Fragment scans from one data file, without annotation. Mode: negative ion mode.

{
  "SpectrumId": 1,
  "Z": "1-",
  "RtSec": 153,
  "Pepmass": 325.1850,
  "mz": [107.0662, 183.0129, 206.8806, 244.8607, 245.1265, 306.8177, 325.1846],
  "intensity": [1, 1, 1, 1, 1, 1, 100]
}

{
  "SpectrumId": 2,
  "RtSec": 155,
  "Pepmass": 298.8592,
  "mz": [50.4946, 91.3242, 132.5647, 165.7233, 245.6918, 280.8093],
  "intensity": [17, 47, 21, 24, 22, 100]
}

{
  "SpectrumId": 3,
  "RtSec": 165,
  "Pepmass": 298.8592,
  "mz": [64.9488, 78.9588, 167.9507, 280.8088],
  "intensity": [10, 26, 12, 100]
}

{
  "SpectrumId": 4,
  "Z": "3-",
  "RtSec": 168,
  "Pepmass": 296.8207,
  "mz": [78.9587, 176.9362, 196.8952, 216.8541, 278.8098, 279.8106, 296.8204],
  "intensity": [12, 16, 5, 6, 100, 4, 18]
}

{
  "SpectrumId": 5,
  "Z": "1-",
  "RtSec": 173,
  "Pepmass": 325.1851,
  "mz": [51.6099, 63.0096, 91.3248, 132.6378, 306.8188, 325.1846],
  "intensity": [1, 1, 1, 1, 2, 100]
}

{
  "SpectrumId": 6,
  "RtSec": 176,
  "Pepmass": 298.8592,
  "mz": [50.9144, 78.9589, 134.9799, 280.8103],
  "intensity": [8, 15, 9, 100]
}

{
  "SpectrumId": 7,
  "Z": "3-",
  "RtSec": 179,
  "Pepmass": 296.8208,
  "mz": [78.9586, 176.9361, 216.8539, 278.8098, 279.8105, 296.8206],
  "intensity": [9, 21, 6, 100, 4, 19]
}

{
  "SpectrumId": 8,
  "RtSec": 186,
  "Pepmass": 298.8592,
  "mz": [53.0696, 78.9589, 89.9616, 100.0103, 280.8102],
  "intensity": [13, 30, 16, 15, 100]
}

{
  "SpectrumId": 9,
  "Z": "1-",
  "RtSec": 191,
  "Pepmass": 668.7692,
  "mz": [82.0399, 96.9696, 120.0348, 194.9454, 284.1991, 396.3132, 436.7903, 454.8040, 464.3160, 472.8139, 537.1818, 553.0552, 594.5652, 640.9586],
  "intensity": [18, 45, 19, 24, 22, 23, 100, 48, 20, 31, 22, 27, 22, 22]
}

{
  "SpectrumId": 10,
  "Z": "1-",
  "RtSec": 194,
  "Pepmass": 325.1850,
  "mz": [54.0278, 78.9208, 87.8960, 187.0909, 277.0043, 300.7557, 307.9373, 325.1845],
  "intensity": [1, 1, 1, 1, 1, 1, 1, 100]
}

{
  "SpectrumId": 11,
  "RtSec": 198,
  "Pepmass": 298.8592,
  "mz": [66.0631, 78.9588, 128.0114, 280.8095],
  "intensity": [12, 17, 14, 100]
}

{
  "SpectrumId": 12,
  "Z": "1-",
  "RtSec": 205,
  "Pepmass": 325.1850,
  "mz": [68.0707, 71.8985, 306.8164, 325.1845],
  "intensity": [1, 1, 1, 100]
}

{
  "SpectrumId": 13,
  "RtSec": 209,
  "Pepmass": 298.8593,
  "mz": [52.9089, 280.8088],
  "intensity": [12, 100]
}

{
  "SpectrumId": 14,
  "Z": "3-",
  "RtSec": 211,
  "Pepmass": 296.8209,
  "mz": [78.9587, 176.9362, 278.8097, 278.8839, 296.8205],
  "intensity": [12, 31, 100, 5, 16]
}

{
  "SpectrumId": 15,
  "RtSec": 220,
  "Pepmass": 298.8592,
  "mz": [60.0724, 62.0848, 167.1075, 184.8625, 196.8957, 203.0674, 216.1166, 278.8017, 280.8094],
  "intensity": [15, 17, 17, 17, 18, 19, 19, 25, 100]
}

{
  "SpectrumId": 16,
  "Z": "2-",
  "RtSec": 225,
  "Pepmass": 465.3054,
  "mz": [78.7598, 91.1724, 91.3178, 96.9599, 128.4785, 128.6277, 135.9478, 206.4722, 249.8060, 356.5217, 420.1623, 465.3055, 531.5355, 757.6418],
  "intensity": [4, 3, 9, 6, 4, 3, 3, 4, 4, 4, 4, 100, 4, 5]
}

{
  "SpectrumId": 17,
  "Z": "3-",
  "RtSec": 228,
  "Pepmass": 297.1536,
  "mz": [78.9587, 176.9362, 216.8541, 278.8100, 279.8099, 297.1537],
  "intensity": [19, 61, 8, 100, 22, 82]
}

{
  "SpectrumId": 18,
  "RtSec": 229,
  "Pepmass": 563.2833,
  "mz": [96.9601, 465.3048, 466.3078],
  "intensity": [10, 100, 8]
}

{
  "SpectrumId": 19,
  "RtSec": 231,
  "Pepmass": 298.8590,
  "mz": [54.1746, 55.2913, 59.6275, 66.0675, 72.9609, 129.6365, 139.6190, 214.6736, 264.6856, 280.8094],
  "intensity": [19, 20, 24, 22, 21, 23, 28, 23, 29, 100]
}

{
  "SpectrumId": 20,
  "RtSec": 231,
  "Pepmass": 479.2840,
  "mz": [96.9601, 479.2848],
  "intensity": [100, 20]
}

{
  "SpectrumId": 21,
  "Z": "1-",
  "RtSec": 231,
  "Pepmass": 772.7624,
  "mz": [58.0163, 96.9698, 192.8697, 217.7499, 442.8070, 460.8201, 478.8266, 652.0428],
  "intensity": [38, 55, 50, 51, 100, 72, 61, 52]
}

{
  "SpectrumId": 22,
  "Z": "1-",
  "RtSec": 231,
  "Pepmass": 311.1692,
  "mz": [76.8906, 183.0130, 185.9926, 225.0070, 263.9378, 268.8031, 311.1690],
  "intensity": [1, 2, 1, 1, 1, 1, 100]
}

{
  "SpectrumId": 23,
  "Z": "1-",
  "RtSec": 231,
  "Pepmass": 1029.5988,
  "mz": [465.3046],
  "intensity": [100]
}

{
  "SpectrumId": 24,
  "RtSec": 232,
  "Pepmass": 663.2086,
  "mz": [178.8849, 196.8952, 467.3054],
  "intensity": [27, 100, 7]
}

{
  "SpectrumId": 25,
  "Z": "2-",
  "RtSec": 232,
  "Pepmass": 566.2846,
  "mz": [96.9601, 98.9559, 352.8153, 466.3076, 467.3061, 468.3066, 469.3069],
  "intensity": [5, 5, 4, 12, 9, 100, 4]
}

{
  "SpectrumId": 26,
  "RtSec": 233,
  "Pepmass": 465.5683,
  "mz": [96.9602],
  "intensity": [100]
}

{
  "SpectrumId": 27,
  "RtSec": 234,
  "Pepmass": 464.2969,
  "mz": [96.9601],
  "intensity": [100]
}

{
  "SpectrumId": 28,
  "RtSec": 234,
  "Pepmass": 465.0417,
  "mz": [96.9601],
  "intensity": [100]
}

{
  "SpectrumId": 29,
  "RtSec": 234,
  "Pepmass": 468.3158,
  "mz": [96.9600, 98.9558, 98.9643, 334.8056, 352.8143],
  "intensity": [30, 100, 17, 11, 15]
}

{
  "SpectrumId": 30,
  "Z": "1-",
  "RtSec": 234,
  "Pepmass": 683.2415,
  "mz": [77.8825, 96.9600, 96.9694, 109.1331, 176.9366, 187.1645, 258.2450, 327.8580, 465.3059, 585.2606, 675.6812],
  "intensity": [4, 5, 6, 5, 7, 5, 4, 5, 100, 34, 5]
}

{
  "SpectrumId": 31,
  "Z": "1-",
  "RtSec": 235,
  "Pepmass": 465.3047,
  "mz": [96.9601, 465.3049],
  "intensity": [29, 100]
}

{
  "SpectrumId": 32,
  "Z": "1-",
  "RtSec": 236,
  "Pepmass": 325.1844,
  "mz": [53.2062, 64.3104, 76.1471, 91.7484, 125.0096, 197.7609, 202.6022, 204.1077, 325.1846],
  "intensity": [1, 1, 1, 1, 1, 1, 1, 2, 100]
}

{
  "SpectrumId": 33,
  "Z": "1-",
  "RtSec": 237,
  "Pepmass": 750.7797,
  "mz": [96.9696, 134.1347, 198.9175, 318.8788, 365.7210, 376.6525, 420.8253, 438.8334, 456.8448],
  "intensity": [38, 18, 23, 29, 22, 20, 81, 39, 100]
}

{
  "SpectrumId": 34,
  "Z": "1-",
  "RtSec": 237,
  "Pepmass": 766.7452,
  "mz": [57.9236, 87.8908, 96.9696, 99.9840, 99.9921, 249.7163, 344.1996, 436.7903, 469.3902, 472.8128, 545.5480],
  "intensity": [22, 29, 24, 22, 25, 22, 25, 100, 31, 48, 36]
}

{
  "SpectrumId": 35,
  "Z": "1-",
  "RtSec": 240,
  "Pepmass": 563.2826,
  "mz": [96.9601, 465.3051, 466.3085],
  "intensity": [9, 100, 7]
}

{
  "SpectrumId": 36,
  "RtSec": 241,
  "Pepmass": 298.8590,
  "mz": [50.9375, 75.8961, 85.0316, 174.2273, 224.2859, 280.8094],
  "intensity": [43, 62, 51, 56, 55, 100]
}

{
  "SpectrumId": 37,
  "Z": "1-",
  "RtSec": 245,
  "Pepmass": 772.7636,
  "mz": [88.1168, 96.9697, 216.9298, 338.2806, 424.7966, 429.3076, 442.8053, 460.8161, 531.2775, 542.4106, 719.4735, 767.3218],
  "intensity": [30, 35, 35, 28, 43, 34, 100, 35, 35, 33, 31, 30]
}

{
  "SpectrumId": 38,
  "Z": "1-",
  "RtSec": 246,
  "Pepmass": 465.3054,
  "mz": [96.9602, 465.3048],
  "intensity": [29, 100]
}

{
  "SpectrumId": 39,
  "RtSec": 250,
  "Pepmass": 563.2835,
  "mz": [96.9600, 96.9698, 465.3049, 466.3065],
  "intensity": [10, 5, 100, 7]
}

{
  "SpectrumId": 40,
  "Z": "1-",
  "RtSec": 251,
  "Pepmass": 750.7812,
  "mz": [64.0806, 78.9587, 96.9695, 152.1214, 179.1871, 216.9282, 249.1151, 336.8866, 402.8116, 420.8243, 438.8349, 453.3582, 456.8467, 667.0238],
  "intensity": [16, 17, 36, 15, 18, 26, 16, 20, 25, 64, 32, 16, 100, 17]
}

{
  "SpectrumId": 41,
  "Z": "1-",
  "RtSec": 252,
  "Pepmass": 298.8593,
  "mz": [54.3841, 60.0662, 71.1798, 91.3235, 182.0447],
  "intensity": [44, 53, 46, 100, 61]
}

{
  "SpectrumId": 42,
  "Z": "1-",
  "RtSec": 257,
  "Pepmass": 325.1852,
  "mz": [143.1196, 144.9732, 158.0072, 183.0121, 236.2947, 277.9035, 325.1846],
  "intensity": [1, 1, 1, 2, 1, 1, 100]
}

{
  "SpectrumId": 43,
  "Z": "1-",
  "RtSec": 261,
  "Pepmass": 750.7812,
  "mz": [87.8873, 96.9697, 112.0250, 176.9360, 194.9463, 216.9272, 420.8261, 438.8409, 456.8480],
  "intensity": [12, 26, 13, 26, 18, 16, 53, 29, 100]
}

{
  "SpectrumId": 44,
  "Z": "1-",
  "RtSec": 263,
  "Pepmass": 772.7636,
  "mz": [96.9699, 122.9098, 179.8438, 185.1551, 374.3198, 424.7988, 442.8071, 460.8214, 478.8309],
  "intensity": [48, 24, 25, 29, 42, 33, 100, 31, 48]
}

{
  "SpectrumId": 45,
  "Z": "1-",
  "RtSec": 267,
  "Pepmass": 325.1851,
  "mz": [54.9021, 99.0210, 143.8569, 158.1533, 183.0115, 274.1266, 312.1509, 325.1849],
  "intensity": [1, 1, 1, 1, 2, 1, 1, 100]
}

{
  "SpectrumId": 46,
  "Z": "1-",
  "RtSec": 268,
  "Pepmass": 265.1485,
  "mz": [96.9601, 265.1479],
  "intensity": [32, 100]
}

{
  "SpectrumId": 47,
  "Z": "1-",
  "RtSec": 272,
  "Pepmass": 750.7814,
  "mz": [72.0833, 96.9696, 181.1557, 194.9468, 208.9936, 216.9286, 270.2291, 275.7734, 337.2690, 363.8620, 420.8259, 438.8369, 456.8467, 535.5436],
  "intensity": [12, 23, 13, 15, 12, 14, 11, 14, 13, 12, 54, 43, 100, 12]
}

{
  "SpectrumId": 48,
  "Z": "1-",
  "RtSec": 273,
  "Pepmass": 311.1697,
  "mz": [69.0244, 183.0125, 311.1691],
  "intensity": [1, 3, 100]
}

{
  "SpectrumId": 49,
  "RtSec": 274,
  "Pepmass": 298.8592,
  "mz": [51.5322, 73.6754, 92.4988, 97.4358, 100.9245, 190.2914],
  "intensity": [87, 77, 100, 89, 85, 84]
}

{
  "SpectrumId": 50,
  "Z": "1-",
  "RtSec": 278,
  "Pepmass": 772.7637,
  "mz": [78.9246, 90.0510, 212.8026, 329.0822, 424.7997, 442.8068, 449.0036, 460.8185, 466.5250, 478.8277, 481.0711],
  "intensity": [28, 27, 28, 28, 41, 50, 26, 33, 28, 100, 28]
}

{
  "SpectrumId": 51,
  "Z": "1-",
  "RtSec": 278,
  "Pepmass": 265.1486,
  "mz": [96.9602, 265.1482],
  "intensity": [29, 100]
}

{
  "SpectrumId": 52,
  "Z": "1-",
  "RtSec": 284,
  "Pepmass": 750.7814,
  "mz": [96.9698, 114.9888, 176.9359, 194.9469, 216.9297, 326.2423, 402.8138, 420.8227, 438.8342, 456.8488],
  "intensity": [56, 12, 22, 27, 24, 13, 14, 19, 44, 100]
}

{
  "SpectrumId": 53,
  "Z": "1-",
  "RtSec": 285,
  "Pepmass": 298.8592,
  "mz": [69.9384, 163.8562, 181.8437],
  "intensity": [82, 100, 88]
}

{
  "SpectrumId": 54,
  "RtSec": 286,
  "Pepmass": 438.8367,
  "mz": [52.8702, 65.3394, 79.7107, 96.9695, 105.3251, 180.6735, 273.4701, 300.8671, 302.6333, 326.4076, 410.3674],
  "intensity": [19, 22, 20, 100, 22, 23, 23, 32, 27, 24, 23]
}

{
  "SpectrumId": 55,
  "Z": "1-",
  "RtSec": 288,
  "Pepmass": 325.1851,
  "mz": [105.4452, 139.9744, 183.0122, 325.1850],
  "intensity": [1, 1, 2, 100]
}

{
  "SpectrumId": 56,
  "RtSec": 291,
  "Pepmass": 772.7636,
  "mz": [54.0735, 58.0538, 96.9697, 142.9819, 176.9366, 245.8398, 306.0517, 424.7968, 437.8635, 442.8053, 460.8218, 478.8260, 605.7234, 630.2924],
  "intensity": [17, 20, 27, 19, 35, 23, 24, 86, 26, 90, 34, 100, 22, 24]
}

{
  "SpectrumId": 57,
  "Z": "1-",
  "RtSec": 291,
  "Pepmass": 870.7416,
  "mz": [86.9568, 101.9315, 117.1597, 576.8043, 617.5206, 685.5201],
  "intensity": [61, 48, 53, 100, 63, 64]
}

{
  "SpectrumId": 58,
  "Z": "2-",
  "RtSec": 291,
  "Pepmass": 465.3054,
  "mz": [94.0622, 96.9600, 130.8825, 179.3561, 181.9335, 287.4773, 318.4973, 465.3051, 743.9523],
  "intensity": [5, 12, 6, 7, 7, 7, 7, 100, 6]
}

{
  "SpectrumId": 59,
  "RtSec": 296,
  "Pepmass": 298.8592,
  "mz": [220.7607, 248.1918, 298.8600],
  "intensity": [77, 67, 100]
}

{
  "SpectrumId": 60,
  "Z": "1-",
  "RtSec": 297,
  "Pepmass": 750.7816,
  "mz": [87.8858, 96.9697, 134.1653, 194.9476, 198.9185, 216.9297, 318.8768, 402.8165, 420.8251, 438.8363, 456.8468, 475.1466, 479.2106],
  "intensity": [9, 36, 11, 14, 9, 11, 13, 12, 46, 38, 100, 12, 12]
}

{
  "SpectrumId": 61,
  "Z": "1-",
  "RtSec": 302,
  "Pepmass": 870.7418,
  "mz": [96.9699, 174.7893, 215.0017, 478.8315, 507.7576, 663.6520, 664.6584],
  "intensity": [100, 77, 74, 97, 89, 84, 97]
}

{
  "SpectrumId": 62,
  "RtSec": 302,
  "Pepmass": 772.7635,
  "mz": [76.9268, 83.0377, 135.9264, 144.9920, 153.9752, 223.7815, 242.8364, 424.7995, 442.8076, 460.8183, 478.8296, 529.1842, 531.0616, 598.2556],
  "intensity": [24, 24, 22, 26, 21, 28, 25, 42, 92, 97, 100, 25, 34, 27]
}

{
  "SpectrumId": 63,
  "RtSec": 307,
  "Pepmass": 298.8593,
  "mz": [143.9014, 242.7712],
  "intensity": [98, 100]
}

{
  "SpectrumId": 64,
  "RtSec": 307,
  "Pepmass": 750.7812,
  "mz": [96.9698, 176.9363, 194.9466, 198.9188, 205.9492, 216.9277, 318.8770, 402.8116, 406.1077, 420.8253, 438.8372, 456.8456, 500.7944, 543.0552],
  "intensity": [55, 15, 25, 13, 12, 22, 11, 18, 12, 58, 38, 100, 12, 13]
}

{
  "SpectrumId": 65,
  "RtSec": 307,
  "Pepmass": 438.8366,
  "mz": [96.9694, 149.1730, 171.0921, 300.8650, 318.8782, 320.6615, 340.2034],
  "intensity": [100, 35, 28, 57, 33, 28, 30]
}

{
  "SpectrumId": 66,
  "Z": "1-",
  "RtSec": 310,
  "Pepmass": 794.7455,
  "mz": [96.9696, 164.1104, 189.1929, 244.2490, 360.8660, 393.9295, 701.3331],
  "intensity": [99, 92, 97, 100, 96, 99, 93]
}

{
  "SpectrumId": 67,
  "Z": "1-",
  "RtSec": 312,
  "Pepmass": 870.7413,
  "mz": [66.0993, 117.1186, 273.8982, 397.9736, 442.8051, 478.8257],
  "intensity": [55, 56, 54, 60, 60, 100]
}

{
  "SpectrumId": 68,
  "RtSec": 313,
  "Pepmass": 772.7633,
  "mz": [78.9590, 96.9698, 313.1373, 442.8075, 460.8158, 478.8273],
  "intensity": [31, 28, 28, 100, 52, 43]
}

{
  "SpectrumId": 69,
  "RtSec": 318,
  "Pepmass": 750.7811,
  "mz": [56.9629, 64.0744, 96.9696, 176.9353, 194.9463, 216.9275, 318.8772, 342.9253, 420.8250, 438.8349, 456.8458, 597.2163, 637.7700, 708.7031],
  "intensity": [8, 8, 41, 14, 52, 12, 11, 10, 49, 18, 100, 10, 10, 10]
}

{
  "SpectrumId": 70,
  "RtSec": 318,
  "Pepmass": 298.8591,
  "mz": [62.0509, 107.9873, 210.2590, 219.2603, 298.8585],
  "intensity": [85, 72, 82, 78, 100]
}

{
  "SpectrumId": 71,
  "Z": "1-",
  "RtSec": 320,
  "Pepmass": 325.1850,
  "mz": [64.9634, 84.0372, 141.8358, 183.0119, 212.8089, 305.2066, 325.1846],
  "intensity": [1, 1, 1, 2, 1, 1, 100]
}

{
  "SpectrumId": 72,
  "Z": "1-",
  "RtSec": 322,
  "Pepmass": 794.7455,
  "mz": [113.9212, 412.1845, 464.7912, 545.7620, 712.7654],
  "intensity": [65, 75, 100, 77, 71]
}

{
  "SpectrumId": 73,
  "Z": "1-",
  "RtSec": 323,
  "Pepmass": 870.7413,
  "mz": [90.1214, 96.9697, 146.1003, 478.8268, 526.7075, 576.8012, 585.1443],
  "intensity": [39, 100, 51, 54, 63, 63, 52]
}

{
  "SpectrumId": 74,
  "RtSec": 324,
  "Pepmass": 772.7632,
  "mz": [53.9556, 71.0554, 96.9696, 194.9468, 424.7975, 442.8080, 460.8180, 478.8281, 493.8179, 543.9195, 569.0266, 587.9531, 751.2858],
  "intensity": [17, 22, 33, 26, 38, 100, 44, 84, 22, 24, 23, 24, 24]
}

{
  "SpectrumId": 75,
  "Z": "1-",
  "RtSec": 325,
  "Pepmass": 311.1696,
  "mz": [183.0117, 311.1692],
  "intensity": [3, 100]
}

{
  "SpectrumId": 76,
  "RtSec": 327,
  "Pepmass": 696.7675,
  "mz": [58.0520, 76.0864, 154.1310, 203.0817, 233.8353, 526.7451, 544.7614],
  "intensity": [60, 64, 98, 86, 72, 89, 100]
}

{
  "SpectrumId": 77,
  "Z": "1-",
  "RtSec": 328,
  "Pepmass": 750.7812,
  "mz": [96.9696, 117.1555, 131.1438, 164.0104, 194.9468, 318.8764, 336.8881, 402.8127, 420.8243, 438.8355, 456.8447, 505.1274, 523.9243],
  "intensity": [20, 12, 10, 9, 18, 12, 15, 20, 57, 41, 100, 10, 12]
}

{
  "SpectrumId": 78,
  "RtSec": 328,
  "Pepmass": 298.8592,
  "mz": [66.0917, 66.0950, 77.9671, 78.9591, 88.0729, 110.0156, 134.8245, 217.0695],
  "intensity": [84, 89, 84, 87, 77, 91, 100, 100]
}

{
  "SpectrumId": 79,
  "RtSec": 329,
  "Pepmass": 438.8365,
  "mz": [78.9590, 96.9696, 126.8447, 192.1637, 200.8985, 215.0798, 300.8642],
  "intensity": [28, 100, 25, 26, 27, 22, 38]
}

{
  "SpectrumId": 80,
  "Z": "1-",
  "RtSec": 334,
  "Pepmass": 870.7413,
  "mz": [65.0855, 96.9695, 151.1566, 185.1848, 197.0950, 269.2174, 445.0830, 460.8184, 576.8058, 622.7158, 783.8690],
  "intensity": [53, 79, 62, 62, 69, 63, 75, 100, 73, 71, 76]
}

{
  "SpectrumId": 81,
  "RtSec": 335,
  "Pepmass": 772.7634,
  "mz": [82.9202, 96.9698, 442.8073, 460.8183, 478.8279, 553.4998, 761.2036],
  "intensity": [14, 35, 100, 65, 63, 18, 17]
}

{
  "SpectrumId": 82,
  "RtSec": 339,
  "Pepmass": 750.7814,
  "mz": [96.9694, 160.1082, 194.9467, 216.9291, 286.2069, 318.8757, 336.8873, 420.8238, 434.2428, 438.8345, 456.8478],
  "intensity": [20, 9, 16, 12, 10, 14, 10, 44, 10, 40, 100]
}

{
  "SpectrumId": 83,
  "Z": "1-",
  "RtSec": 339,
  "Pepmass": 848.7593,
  "mz": [79.0174, 96.9694, 194.9473, 201.0516, 456.8479],
  "intensity": [14, 24, 23, 16, 100]
}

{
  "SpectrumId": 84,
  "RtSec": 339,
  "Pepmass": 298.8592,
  "mz": [144.9052, 280.8077],
  "intensity": [88, 100]
}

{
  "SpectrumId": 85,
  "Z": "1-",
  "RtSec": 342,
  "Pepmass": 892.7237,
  "mz": [90.8933, 109.9618, 110.9786, 274.7455, 318.0030, 459.9399, 598.7921],
  "intensity": [61, 73, 61, 82, 87, 79, 100]
}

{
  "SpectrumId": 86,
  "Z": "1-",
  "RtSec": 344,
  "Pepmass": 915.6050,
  "mz": [99.0624, 205.1596, 277.1816, 282.7424, 293.9954, 389.2323, 394.8524, 432.1873, 434.1403, 479.2627, 607.4071, 697.4343, 784.0549, 915.6041],
  "intensity": [13, 20, 100, 12, 13, 23, 14, 16, 13, 17, 41, 26, 15, 23]
}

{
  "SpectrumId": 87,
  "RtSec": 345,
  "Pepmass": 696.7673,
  "mz": [58.0029, 80.0888, 96.9696, 127.0822, 187.0186, 220.9234, 222.1423, 301.8713, 415.8065, 446.7748, 482.7975],
  "intensity": [68, 69, 100, 75, 89, 76, 94, 94, 88, 88, 94]
}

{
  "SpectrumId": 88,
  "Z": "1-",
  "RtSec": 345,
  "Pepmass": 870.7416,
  "mz": [96.9695, 147.8330, 194.9472, 236.0637, 236.2148, 390.3109, 442.8044, 478.8304, 716.9316, 843.2178],
  "intensity": [30, 26, 28, 27, 28, 31, 100, 38, 31, 32]
}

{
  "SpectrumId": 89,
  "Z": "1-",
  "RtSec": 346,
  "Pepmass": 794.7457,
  "mz": [96.9699, 142.8960, 232.8385, 285.7687, 291.8788, 393.0810, 455.9429, 508.4605, 526.7397],
  "intensity": [100, 76, 78, 75, 75, 79, 76, 72, 92]
}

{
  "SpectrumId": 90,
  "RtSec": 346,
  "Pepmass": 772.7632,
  "mz": [96.9697, 194.9461, 283.9583, 424.7924, 442.8065, 460.8170, 478.8275, 531.9061, 576.8083, 580.3966],
  "intensity": [24, 19, 14, 29, 100, 30, 69, 17, 17, 16]
}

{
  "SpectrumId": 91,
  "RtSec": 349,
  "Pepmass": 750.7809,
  "mz": [78.9584, 96.9695, 111.0808, 165.9828, 176.9367, 188.1977, 194.9460, 216.9277, 318.8770, 402.8148, 420.8251, 438.8343, 456.8493, 540.4557],
  "intensity": [13, 57, 11, 12, 17, 11, 65, 15, 19, 19, 47, 53, 100, 13]
}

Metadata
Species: Homo sapiens
Instrument: Thermo Q Exactive Orbitrap
Preparation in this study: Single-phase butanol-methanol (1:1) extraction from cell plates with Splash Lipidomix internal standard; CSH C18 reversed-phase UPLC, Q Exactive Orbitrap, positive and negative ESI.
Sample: strain: LNCaP AI; method: negative polarity, reversed-phase C18; material: LNCaP AI cells; extract: butanol-methanol (1:1); chromatography: Reversed phase; Acquity CSH C18 (100 x 2.1mm, 1.7um)
Dataset: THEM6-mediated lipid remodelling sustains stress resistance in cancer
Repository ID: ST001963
